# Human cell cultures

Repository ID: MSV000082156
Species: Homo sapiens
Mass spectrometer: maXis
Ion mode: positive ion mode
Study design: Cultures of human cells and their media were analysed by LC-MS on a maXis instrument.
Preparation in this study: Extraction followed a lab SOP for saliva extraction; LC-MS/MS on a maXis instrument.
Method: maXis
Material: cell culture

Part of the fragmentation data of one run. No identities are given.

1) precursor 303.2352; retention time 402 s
strong (>30%): 109.102 191.100 217.170 285.269 281.893 137.136 213.165 214.175 161.127 257.186

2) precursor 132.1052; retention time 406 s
strong (>30%): 132.103 86.101
medium (5-30%): 114.954

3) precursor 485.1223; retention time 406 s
strong (>30%): 438.823 181.081 483.416 372.094 374.280 409.802 207.019 302.062 483.258 241.053

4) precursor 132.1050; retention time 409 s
strong (>30%): 132.103 114.959
medium (5-30%): 113.963 100.016 111.017
weak (<5%): 86.095

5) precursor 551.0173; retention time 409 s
strong (>30%): 276.050 251.984 184.076 239.801 128.985 306.102 466.953 339.846 469.682 539.992

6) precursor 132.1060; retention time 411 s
strong (>30%): 132.104
medium (5-30%): 114.961 86.094

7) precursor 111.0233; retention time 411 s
strong (>30%): 100.009 97.013 88.006 109.035

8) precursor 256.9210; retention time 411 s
strong (>30%): 233.900 251.911 174.901
medium (5-30%): 158.997 215.889 235.874 221.897 208.891 204.857 205.000

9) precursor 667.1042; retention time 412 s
strong (>30%): 622.023 664.579
medium (5-30%): 554.515 266.935 188.989 426.113 165.069 271.120 300.944 412.019

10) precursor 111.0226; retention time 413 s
strong (>30%): 100.015 98.963 100.919

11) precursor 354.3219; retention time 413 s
strong (>30%): 331.295 264.270 330.832 133.975 264.230 331.843 332.302 177.126 277.254 340.202

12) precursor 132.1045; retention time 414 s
strong (>30%): 132.104 86.099
medium (5-30%): 118.965 113.966
